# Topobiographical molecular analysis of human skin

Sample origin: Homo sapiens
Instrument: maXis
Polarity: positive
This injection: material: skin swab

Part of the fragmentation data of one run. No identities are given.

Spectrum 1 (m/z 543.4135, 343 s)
{"mz": [272.220, 273.222, 274.225, 201.114, 377.191, 478.904, 111.042, 181.052, 193.121, 523.246, 150.064, 377.244, 90.059, 123.040, 257.104, 293.186, 321.092, 414.221, 441.332, 523.355, 178.094, 259.141], "I": [100, 16, 4, 4, 3, 3, 3, 3, 3, 3, 3, 3, 2, 2, 2, 2, 2, 2, 2, 2, 2, 2]}

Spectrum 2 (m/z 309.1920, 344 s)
{"mz": [193.120, 194.123, 123.043, 293.204, 107.085, 179.142, 105.021, 247.195, 97.026, 147.081, 245.189, 184.082, 195.128, 269.025, 290.161, 167.102, 202.121, 267.156, 99.078, 119.090, 131.085, 149.064], "I": [100, 15, 13, 9, 6, 5, 5, 5, 4, 4, 4, 4, 4, 4, 4, 4, 4, 4, 4, 4, 4, 4]}

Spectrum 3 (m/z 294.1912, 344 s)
{"mz": [276.200, 247.205, 235.163, 275.201, 259.139, 223.131, 162.060, 248.221, 149.098, 211.070, 220.043, 236.216, 237.186, 153.025, 219.209, 253.176, 277.212, 177.154, 185.046, 197.068, 211.171, 219.167], "I": [100, 96, 91, 89, 64, 56, 53, 53, 51, 51, 51, 51, 51, 49, 49, 49, 49, 47, 47, 47, 47, 47]}

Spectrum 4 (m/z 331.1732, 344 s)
{"mz": [149.058, 105.033, 150.062, 199.161, 90.055, 291.171, 227.088, 329.085, 171.102, 198.132, 205.159, 216.146, 313.252, 107.081, 196.995, 295.072, 205.193, 273.156, 284.120, 297.248, 299.060, 315.163], "I": [100, 24, 5, 4, 4, 3, 3, 3, 3, 3, 3, 3, 3, 3, 3, 3, 3, 3, 3, 3, 3, 3]}

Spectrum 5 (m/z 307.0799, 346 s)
{"mz": [291.194, 163.074, 165.090, 153.087, 273.186, 151.109, 263.197, 125.094, 171.101, 193.117, 135.080, 179.102, 274.185, 292.198, 105.029, 177.121, 277.166, 109.025, 172.141, 191.110, 149.132, 245.189], "I": [100, 30, 28, 19, 15, 14, 13, 11, 11, 11, 10, 10, 10, 10, 9, 8, 8, 8, 7, 7, 7, 7]}

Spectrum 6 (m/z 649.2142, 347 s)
{"mz": [365.134, 337.102, 366.137, 338.108, 367.140, 149.057, 307.147, 106.038, 330.193, 299.170, 514.249, 647.308, 365.072, 547.743, 181.122, 216.117, 301.165, 333.144, 450.719, 641.359, 147.042, 331.209], "I": [100, 36, 25, 11, 10, 5, 5, 4, 4, 4, 4, 4, 4, 4, 3, 3, 3, 3, 3, 3, 3, 3]}

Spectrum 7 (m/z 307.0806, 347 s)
{"mz": [163.075, 291.193, 179.107, 105.033, 263.199, 151.108, 153.089, 292.195, 273.186, 305.239, 164.077, 165.086, 109.102, 123.082, 171.105, 305.128, 245.189, 107.083, 193.120, 205.153, 289.168, 177.122], "I": [100, 80, 16, 16, 15, 11, 11, 10, 10, 9, 9, 9, 8, 7, 6, 6, 6, 6, 6, 6, 6, 5]}

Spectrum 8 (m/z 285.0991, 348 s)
{"mz": [163.073, 105.031, 164.073, 283.149, 251.199, 165.127, 145.074, 123.115, 165.081, 235.213, 240.221, 252.217, 129.051, 267.054, 219.011, 159.145, 192.114, 272.076, 223.194, 151.144, 153.118, 179.003], "I": [100, 84, 22, 16, 12, 12, 11, 10, 10, 10, 10, 10, 9, 9, 9, 8, 8, 8, 8, 8, 8, 8]}

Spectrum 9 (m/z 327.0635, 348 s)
{"mz": [152.062, 168.053, 153.062, 285.276, 307.264, 105.032, 233.038, 325.194, 227.084, 226.067, 204.044, 286.286, 308.260, 169.064, 229.094, 294.116, 127.055, 193.121, 283.156, 170.076, 289.253, 115.050], "I": [100, 50, 40, 39, 38, 36, 35, 33, 31, 30, 25, 25, 24, 23, 23, 23, 22, 22, 22, 21, 21, 20]}

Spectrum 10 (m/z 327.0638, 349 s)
{"mz": [307.261, 285.278, 325.198, 152.058, 153.064, 247.202, 215.023, 251.048, 227.084, 293.135, 262.220, 291.194, 270.244, 127.111, 229.085, 95.078, 119.046, 201.169, 173.047, 207.137, 117.089, 126.100], "I": [100, 98, 91, 83, 79, 77, 72, 66, 64, 64, 62, 60, 57, 55, 55, 53, 53, 53, 51, 51, 49, 49]}

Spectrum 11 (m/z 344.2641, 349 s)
{"mz": [163.073, 105.032, 164.077, 327.074, 106.048, 291.198, 115.076, 159.027, 178.015, 107.083, 185.135, 342.267, 263.201, 163.041, 308.268, 156.109, 183.104, 311.227, 147.119, 299.266, 303.148, 326.275], "I": [100, 52, 25, 16, 11, 8, 7, 7, 7, 7, 7, 7, 6, 6, 6, 6, 6, 6, 5, 5, 5, 5]}

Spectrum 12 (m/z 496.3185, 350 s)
{"mz": [184.072, 104.105, 124.998, 478.328, 98.983, 338.105, 293.210, 479.325, 273.179, 160.989, 201.113, 442.184, 183.107, 149.063, 177.085, 185.115, 269.181, 337.235, 362.175, 99.043, 188.781, 304.226], "I": [100, 73, 60, 42, 16, 16, 15, 14, 14, 12, 12, 12, 11, 10, 10, 10, 10, 10, 10, 10, 10, 10]}

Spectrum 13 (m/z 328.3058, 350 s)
{"mz": [310.307, 311.312, 149.061, 280.296, 292.297, 179.104, 269.246, 296.295, 125.129, 225.079, 275.200, 152.060, 157.112, 267.263, 281.335, 291.194, 308.234, 212.978, 286.287, 295.215, 285.274, 309.162], "I": [100, 37, 12, 11, 8, 8, 7, 7, 7, 7, 7, 7, 7, 7, 6, 6, 6, 6, 6, 6, 5, 5]}

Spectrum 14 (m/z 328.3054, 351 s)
{"mz": [310.309, 311.311, 149.058, 285.276, 280.301, 293.284, 292.295, 312.313, 237.155, 290.259, 117.052, 267.279, 287.282, 149.129, 167.112, 177.119, 211.148, 141.159, 158.001, 166.009, 181.119, 120.996], "I": [100, 23, 11, 11, 10, 8, 6, 5, 5, 5, 4, 4, 4, 4, 4, 4, 4, 4, 4, 4, 4, 4]}

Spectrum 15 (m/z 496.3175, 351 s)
{"mz": [125.000, 104.105, 184.072, 293.206, 385.209, 183.098, 232.094, 240.091, 166.063, 337.102, 425.345, 179.101, 189.998, 221.156, 285.177, 329.265, 99.041, 339.100, 478.327, 105.031, 149.057, 209.047], "I": [100, 96, 70, 59, 55, 46, 46, 46, 45, 45, 45, 43, 41, 41, 41, 41, 39, 39, 39, 38, 38, 38]}

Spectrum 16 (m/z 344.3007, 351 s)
{"mz": [163.074, 105.032, 164.077, 283.262, 106.035, 88.071, 229.114, 191.143, 289.967, 162.835, 237.112, 207.134, 284.197, 289.250, 291.262, 342.204, 192.040, 215.025, 327.248, 341.241, 106.085, 119.048], "I": [100, 32, 15, 7, 7, 6, 5, 4, 4, 4, 4, 4, 4, 4, 4, 4, 4, 4, 3, 3, 3, 3]}

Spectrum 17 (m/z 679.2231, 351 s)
{"mz": [365.135, 337.102, 366.135, 338.104, 339.111, 496.248, 341.223, 367.140, 131.089, 184.070, 150.137, 179.000, 313.280, 435.168, 340.129, 548.371, 176.147, 221.058, 441.332, 499.722, 145.105, 515.412], "I": [100, 49, 27, 6, 5, 4, 4, 4, 4, 4, 4, 4, 4, 4, 3, 3, 3, 3, 3, 3, 3, 3]}

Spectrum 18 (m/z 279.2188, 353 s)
{"mz": [109.100, 137.128, 123.115, 151.149, 110.100, 95.086, 121.099, 243.208, 209.150, 261.222, 205.158, 131.081, 149.020, 181.156, 210.153, 217.189, 219.212, 135.116, 223.170, 195.135, 139.077, 151.109], "I": [100, 95, 81, 51, 49, 47, 44, 43, 42, 41, 40, 34, 31, 31, 31, 30, 30, 29, 28, 23, 22, 22]}

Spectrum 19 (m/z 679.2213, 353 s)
{"mz": [337.103, 365.134, 366.138, 338.107, 339.107, 150.061, 677.338, 337.190, 163.075, 367.251, 342.234, 365.972, 113.105, 135.115, 164.078, 239.171, 313.200, 428.224, 185.022, 201.121, 217.150, 296.213], "I": [100, 69, 19, 11, 8, 5, 5, 4, 4, 3, 3, 2, 2, 2, 2, 2, 2, 2, 2, 2, 2, 2]}

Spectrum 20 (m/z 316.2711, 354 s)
{"mz": [106.085, 149.058, 255.234, 105.033, 150.060, 298.269, 279.225, 167.068, 256.236, 177.092, 314.238, 106.035, 167.105, 125.060, 299.277, 314.281, 183.120, 233.994, 163.079, 301.213, 261.228, 236.158], "I": [100, 75, 41, 31, 16, 16, 10, 9, 9, 9, 8, 8, 8, 7, 7, 7, 7, 7, 7, 7, 6, 6]}

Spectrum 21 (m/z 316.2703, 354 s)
{"mz": [106.085, 149.058, 255.230, 105.031, 298.275, 150.061, 163.072, 167.066, 177.089, 256.231, 209.063, 99.077, 212.204, 314.336, 107.089, 123.113, 179.094, 237.183, 91.057, 151.142, 284.026, 314.286], "I": [100, 89, 53, 42, 24, 19, 16, 15, 12, 12, 10, 9, 8, 8, 8, 8, 8, 8, 7, 7, 7, 6]}

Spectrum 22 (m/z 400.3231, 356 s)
{"mz": [283.255, 341.270, 329.198, 119.083, 201.106, 384.382, 306.129, 237.221, 109.103, 384.347, 391.230, 135.110, 239.088, 259.148, 274.080, 111.114, 155.029, 167.105, 277.216, 299.160, 361.294, 163.072], "I": [100, 73, 62, 51, 51, 49, 47, 45, 44, 44, 44, 42, 42, 42, 42, 40, 40, 40, 40, 40, 40, 38]}

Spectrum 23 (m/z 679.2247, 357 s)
{"mz": [337.102, 365.134, 338.105, 366.136, 367.141, 677.375, 411.293, 163.070, 292.210, 441.217, 177.117, 677.414, 442.302, 151.071, 336.189, 95.085, 185.131, 383.163, 137.116, 189.125, 232.067, 347.251], "I": [100, 84, 19, 18, 6, 5, 4, 4, 4, 4, 4, 4, 3, 3, 3, 3, 3, 3, 3, 3, 3, 3]}

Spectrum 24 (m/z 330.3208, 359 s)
{"mz": [149.058, 312.323, 105.033, 150.062, 313.328, 231.233, 149.135, 248.257, 95.084, 253.212, 294.317, 282.312, 187.009, 281.055, 313.177, 106.036, 280.229, 156.147, 235.127, 229.123, 314.330, 314.214], "I": [100, 56, 22, 13, 11, 8, 6, 5, 5, 4, 4, 4, 4, 4, 4, 4, 4, 3, 3, 3, 3, 3]}

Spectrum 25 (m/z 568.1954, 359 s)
{"mz": [149.058, 341.101, 193.085, 105.032, 150.061, 342.102, 194.087, 385.130, 106.034, 261.109, 412.224, 195.095], "I": [100, 67, 55, 34, 15, 14, 7, 7, 5, 3, 2, 2]}

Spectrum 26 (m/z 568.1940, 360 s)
{"mz": [149.058, 193.084, 341.100, 105.032, 150.061, 342.104, 194.088, 385.127, 106.034, 343.102, 359.106], "I": [100, 64, 59, 39, 19, 14, 6, 5, 4, 3, 2]}

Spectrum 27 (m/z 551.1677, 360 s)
{"mz": [149.058, 193.084, 105.032, 341.100, 106.034, 194.086, 337.105, 150.063, 385.123, 149.120, 163.076, 181.119, 305.223, 151.067, 342.115, 95.048, 155.180, 337.078, 394.204, 529.211, 121.101, 171.115], "I": [100, 40, 29, 10, 8, 6, 5, 5, 4, 4, 4, 3, 3, 3, 3, 2, 2, 2, 2, 2, 2, 2]}

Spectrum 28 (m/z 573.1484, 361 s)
{"mz": [365.133, 337.099, 261.108, 195.088, 227.126, 366.137, 383.242, 369.221, 109.096, 199.127, 262.109, 149.059, 295.068, 571.328, 309.201, 399.224, 455.269, 105.034, 106.038, 177.138, 342.109, 343.169], "I": [100, 62, 45, 24, 21, 20, 18, 17, 17, 16, 16, 14, 13, 13, 12, 12, 12, 12, 12, 12, 12, 11]}

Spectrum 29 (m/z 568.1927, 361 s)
{"mz": [149.058, 193.084, 341.100, 105.033, 342.105, 565.302, 150.060, 161.117, 449.274, 217.127, 208.137, 194.088, 411.220, 532.298, 229.081, 290.171, 352.154, 429.315, 145.098, 235.133, 397.266, 425.062], "I": [100, 84, 56, 47, 16, 15, 12, 11, 9, 9, 8, 8, 8, 8, 8, 8, 7, 7, 7, 7, 7, 7]}

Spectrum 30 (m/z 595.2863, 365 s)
{"mz": [177.090, 377.194, 401.215, 273.168, 105.033, 577.298, 378.198, 402.218, 178.092, 473.271, 111.042, 274.172, 123.044, 201.111, 129.052, 505.243, 101.058, 163.074, 106.035, 403.218, 395.203, 474.278], "I": [100, 57, 49, 41, 24, 19, 17, 15, 14, 13, 12, 9, 7, 7, 6, 6, 5, 5, 5, 4, 4, 4]}

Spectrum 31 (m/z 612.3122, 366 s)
{"mz": [177.089, 401.215, 377.194, 273.168, 105.033, 402.218, 595.306, 378.198, 178.092, 577.301, 111.043, 473.273, 274.169, 474.273, 123.044, 201.110, 578.297, 317.129, 101.059, 596.312, 579.312, 129.053], "I": [100, 57, 52, 41, 28, 21, 19, 16, 15, 15, 14, 13, 10, 10, 8, 8, 8, 8, 7, 6, 6, 5]}

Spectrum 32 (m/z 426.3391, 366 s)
{"mz": [105.033, 227.123, 258.183, 113.069, 132.061, 295.054, 311.278, 77.959, 313.164, 196.145, 243.210, 382.097, 147.117, 226.157, 348.322, 375.315, 409.323, 203.185, 212.163, 257.098, 390.271, 393.301], "I": [100, 100, 96, 93, 93, 89, 89, 86, 82, 79, 79, 75, 71, 71, 71, 71, 71, 68, 68, 68, 68, 68]}

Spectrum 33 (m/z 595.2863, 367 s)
{"mz": [177.088, 377.192, 401.212, 273.167, 105.033, 577.303, 178.090, 402.210, 473.280, 378.197, 101.059, 474.271, 183.099, 163.073, 276.131, 129.055, 199.096, 281.949, 268.018, 426.214, 134.067, 181.103], "I": [100, 72, 68, 64, 41, 27, 24, 23, 19, 16, 15, 15, 12, 12, 10, 9, 9, 9, 8, 8, 8, 8]}

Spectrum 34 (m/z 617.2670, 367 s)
{"mz": [438.359, 111.043, 105.031, 163.073, 151.076, 378.197, 245.042, 101.058, 317.230, 325.140, 446.206, 583.309, 288.061, 445.745, 447.223, 600.388, 603.404, 108.081, 175.146, 179.000, 240.918, 278.206], "I": [100, 92, 91, 60, 45, 43, 38, 37, 37, 37, 37, 37, 35, 35, 35, 35, 35, 34, 34, 34, 34, 34]}

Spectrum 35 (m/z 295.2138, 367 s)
{"mz": [277.215, 151.110, 133.099, 278.219, 125.097, 91.055, 153.085, 123.115, 179.137, 163.147, 107.082, 241.189, 165.126, 259.207, 135.077, 94.076, 249.219, 231.211, 268.265, 189.166, 161.135, 232.217], "I": [100, 42, 30, 26, 20, 19, 18, 16, 16, 15, 15, 15, 14, 14, 13, 12, 12, 11, 11, 10, 10, 10]}

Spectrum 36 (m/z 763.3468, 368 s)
{"mz": [421.229, 435.083, 365.133, 422.235, 437.088, 221.053, 401.254, 321.141, 197.006, 366.133, 146.977, 590.816, 419.070, 423.100, 227.122, 421.076, 421.179, 759.220, 123.078, 417.068, 163.074, 424.110], "I": [100, 24, 20, 15, 14, 12, 9, 9, 8, 7, 7, 7, 7, 6, 6, 5, 5, 5, 5, 5, 5, 5]}

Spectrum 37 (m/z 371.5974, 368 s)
{"mz": [163.074, 105.032, 106.036, 310.100, 295.239, 208.967, 221.114, 151.154, 262.191, 313.132, 342.189, 105.070, 331.227, 341.237, 170.992, 333.191, 162.871, 168.994, 190.989, 194.977, 354.355, 134.983], "I": [100, 66, 23, 17, 12, 10, 10, 10, 10, 10, 10, 9, 9, 9, 9, 9, 8, 8, 8, 8, 8, 8]}

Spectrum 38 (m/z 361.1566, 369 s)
{"mz": [163.075, 105.032, 164.077, 106.035], "I": [100, 21, 12, 2]}

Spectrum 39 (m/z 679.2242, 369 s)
{"mz": [365.134, 337.103, 366.136, 338.104, 337.204, 319.198, 367.139, 339.104, 105.033, 163.074], "I": [100, 35, 29, 5, 5, 4, 3, 3, 3, 3]}

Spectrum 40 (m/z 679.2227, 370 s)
{"mz": [365.134, 366.138, 337.103, 338.109, 373.227, 367.142, 343.149, 315.124, 339.107, 321.234, 212.218, 336.105, 367.248, 529.852, 135.117, 153.131, 505.249, 105.033, 139.074, 191.107, 249.077, 389.690], "I": [100, 42, 37, 13, 4, 4, 3, 3, 3, 3, 3, 3, 3, 2, 2, 2, 2, 2, 2, 2, 2, 2]}

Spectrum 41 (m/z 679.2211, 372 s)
{"mz": [365.134, 337.104, 366.138, 338.107, 367.140, 335.122, 345.164, 337.205, 677.396, 336.127, 339.107, 297.237, 150.066, 155.103, 315.244, 505.025, 526.051, 646.459, 107.083, 177.170, 287.165, 107.054], "I": [100, 46, 28, 12, 5, 5, 4, 4, 4, 3, 3, 3, 3, 3, 3, 3, 3, 3, 2, 2, 2, 2]}

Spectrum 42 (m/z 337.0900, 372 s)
{"mz": [335.122, 295.165, 335.227, 123.117, 273.175, 111.078, 125.091, 223.239, 263.239, 320.034, 109.858, 143.103, 251.972, 275.108, 99.045, 197.115, 209.119, 285.036, 301.085, 321.223, 107.083, 183.007], "I": [100, 10, 7, 6, 5, 5, 5, 5, 5, 5, 5, 5, 5, 5, 5, 5, 5, 5, 5, 5, 4, 4]}

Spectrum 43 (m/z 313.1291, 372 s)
{"mz": [149.022, 149.059, 105.033, 91.054, 177.090, 106.036, 205.082, 209.113, 150.022, 147.112, 263.230, 294.237, 150.061, 129.069, 151.032, 277.208, 165.134, 92.062, 149.130, 249.049, 256.215, 273.194], "I": [100, 85, 37, 37, 27, 15, 11, 11, 11, 10, 10, 10, 9, 9, 9, 8, 8, 8, 8, 8, 8, 8]}

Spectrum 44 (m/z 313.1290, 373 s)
{"mz": [149.058, 149.021, 91.052, 177.089, 105.032, 97.100, 179.140, 150.058, 295.223, 271.260, 311.250, 137.098, 95.083, 213.119, 134.065, 164.157, 184.171, 185.149, 189.160, 205.096, 239.153, 282.173], "I": [100, 94, 32, 27, 15, 11, 11, 11, 11, 9, 9, 8, 7, 7, 6, 6, 6, 6, 6, 6, 6, 6]}

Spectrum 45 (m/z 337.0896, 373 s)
{"mz": [335.121, 295.044, 257.247, 295.163, 314.058, 331.220, 275.237, 217.129, 281.099, 289.172, 171.037, 176.107, 296.163], "I": [100, 35, 33, 26, 23, 22, 20, 19, 18, 18, 17, 17, 15]}

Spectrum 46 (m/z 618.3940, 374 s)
{"mz": [438.354, 337.104, 601.405, 439.365, 600.415, 138.089, 457.365, 456.368, 585.412, 239.119, 338.110, 317.200, 365.130, 440.360, 420.332, 321.108, 110.066, 321.234, 96.043, 126.094, 108.078, 301.145], "I": [100, 62, 41, 38, 29, 28, 20, 18, 17, 15, 15, 14, 14, 13, 12, 12, 11, 10, 10, 10, 9, 9]}

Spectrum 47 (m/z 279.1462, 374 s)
{"mz": [149.022, 121.026, 150.025, 263.234, 167.030, 93.031, 105.033, 161.127, 97.100, 181.153, 109.099, 175.144], "I": [100, 19, 11, 6, 3, 3, 3, 3, 3, 2, 2, 2]}

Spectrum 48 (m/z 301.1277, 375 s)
{"mz": [177.087, 245.079, 178.091, 258.251, 285.276, 169.175, 282.183, 246.079, 105.032, 106.038, 166.976, 209.007, 275.148, 165.167, 279.056, 299.270, 145.079, 145.124, 177.154, 113.052, 165.091, 187.072], "I": [100, 96, 94, 92, 85, 65, 52, 50, 48, 48, 48, 48, 48, 46, 46, 46, 44, 44, 44, 42, 42, 42]}

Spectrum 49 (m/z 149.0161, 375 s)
{"mz": [105.032, 121.026, 131.978, 90.900, 107.081], "I": [100, 74, 41, 39, 35]}

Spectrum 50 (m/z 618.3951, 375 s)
{"mz": [438.355, 337.102, 439.360, 321.241, 338.106, 321.107, 600.410, 456.366, 420.341, 138.091, 601.417, 156.102, 440.358, 615.340, 121.060, 408.341, 457.369, 278.150, 417.313, 468.263, 269.223, 615.443], "I": [100, 47, 41, 26, 25, 24, 22, 16, 15, 14, 13, 12, 12, 11, 10, 10, 10, 8, 7, 7, 7, 7]}

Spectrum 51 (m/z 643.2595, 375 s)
{"mz": [365.134, 366.136, 367.139, 149.056, 625.434, 640.408, 641.413, 458.322, 457.326, 107.083, 230.163, 109.101, 135.113, 183.169, 294.252, 133.102, 365.261, 627.415, 339.118, 437.332, 641.269, 96.039], "I": [100, 36, 11, 9, 6, 6, 6, 5, 5, 5, 5, 4, 4, 4, 4, 4, 4, 4, 4, 4, 4, 4]}

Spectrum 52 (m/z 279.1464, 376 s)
{"mz": [149.022, 121.028, 150.026, 245.219, 167.033, 93.033, 205.086, 95.085, 204.132, 193.157, 122.031, 107.083], "I": [100, 11, 10, 5, 4, 4, 3, 3, 2, 2, 2, 2]}

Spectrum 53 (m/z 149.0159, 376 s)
{"mz": [121.027, 105.032, 122.032, 132.004, 107.087, 106.036], "I": [100, 48, 13, 13, 10, 10]}

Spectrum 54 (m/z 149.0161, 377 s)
{"mz": [121.028, 105.032, 122.034, 131.999, 128.958, 93.033], "I": [100, 40, 10, 10, 9, 8]}

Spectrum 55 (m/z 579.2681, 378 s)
{"mz": [301.140, 302.142, 371.244, 541.341, 301.185, 338.108, 365.142, 105.068, 577.326, 542.340, 303.145, 533.156, 416.076, 439.317, 265.107, 139.074, 267.091, 352.199, 517.748, 123.113, 125.095, 135.085], "I": [100, 17, 11, 8, 7, 6, 6, 6, 5, 5, 4, 4, 4, 4, 4, 3, 3, 3, 3, 3, 3, 3]}

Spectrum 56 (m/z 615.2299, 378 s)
{"mz": [337.102, 338.104, 595.398, 339.117, 321.109, 125.091, 407.288, 227.199, 249.165, 596.413, 613.408, 165.037, 365.144, 413.250, 425.304, 147.095, 210.098, 328.678, 387.237, 163.076, 259.157, 263.171], "I": [100, 38, 37, 20, 20, 15, 15, 13, 12, 11, 11, 10, 9, 9, 9, 9, 9, 9, 9, 9, 9, 9]}

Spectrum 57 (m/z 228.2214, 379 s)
{"mz": [149.059, 163.938, 111.116, 150.060, 194.104, 185.100, 111.078, 129.112, 169.983, 158.151, 209.145, 118.973, 137.095, 195.110, 226.090, 104.127, 133.102, 143.991, 145.957, 149.130, 226.166, 105.035], "I": [100, 84, 53, 53, 49, 47, 45, 45, 45, 44, 44, 42, 42, 42, 42, 40, 40, 40, 40, 40, 40, 38]}

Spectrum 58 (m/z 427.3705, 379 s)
{"mz": [324.324, 325.327, 326.334, 425.292, 382.058, 235.154, 409.359, 240.144, 305.104, 121.031, 151.093, 253.163, 105.068, 181.065, 385.236, 177.170, 291.160, 295.184, 324.395, 327.072, 332.187, 407.296], "I": [100, 31, 10, 4, 4, 4, 4, 4, 3, 3, 3, 3, 3, 3, 3, 3, 3, 3, 3, 3, 3, 3]}

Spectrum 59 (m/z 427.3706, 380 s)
{"mz": [324.324, 325.326, 425.290, 326.336, 339.180, 137.130], "I": [100, 24, 3, 2, 2, 2]}

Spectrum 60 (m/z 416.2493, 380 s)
{"mz": [319.283, 151.095, 320.283, 133.085, 321.288, 359.143, 149.059, 177.061, 169.996, 101.054, 149.031, 336.320, 105.066, 331.220, 197.006, 258.151, 195.096, 257.243, 350.116, 380.707, 134.084, 369.166], "I": [100, 22, 20, 7, 6, 6, 5, 5, 4, 4, 4, 4, 4, 4, 4, 4, 3, 3, 3, 3, 3, 3]}

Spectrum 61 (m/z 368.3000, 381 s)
{"mz": [366.136, 106.085, 307.266, 365.132, 327.201, 275.202, 88.075, 325.320, 193.108, 201.079, 346.215, 86.922, 92.951, 214.027, 345.208, 135.124, 245.161, 272.128, 233.918, 328.191, 351.309, 161.130], "I": [100, 97, 41, 33, 19, 17, 13, 13, 11, 10, 10, 10, 10, 10, 10, 10, 9, 9, 9, 9, 9, 8]}

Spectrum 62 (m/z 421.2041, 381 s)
{"mz": [341.266, 342.267, 262.124, 129.051, 135.115, 241.125, 125.098, 140.117, 321.145, 419.152, 163.148, 176.071, 393.218, 183.104, 215.848, 263.239, 195.113, 222.975, 250.214, 340.133, 365.137, 419.261], "I": [100, 25, 7, 5, 5, 5, 5, 5, 5, 5, 4, 4, 4, 4, 4, 4, 4, 4, 4, 4, 4, 4]}

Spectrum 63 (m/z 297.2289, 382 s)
{"mz": [183.136, 251.237, 169.158, 252.238, 279.228, 257.249, 131.110, 177.088, 261.216, 95.083, 280.236, 137.133, 253.237, 263.236, 123.117, 137.067, 141.124, 184.141, 233.229, 121.101, 183.077, 149.135], "I": [100, 38, 25, 20, 14, 8, 7, 7, 7, 7, 6, 6, 6, 5, 5, 5, 5, 5, 4, 4, 4, 3]}
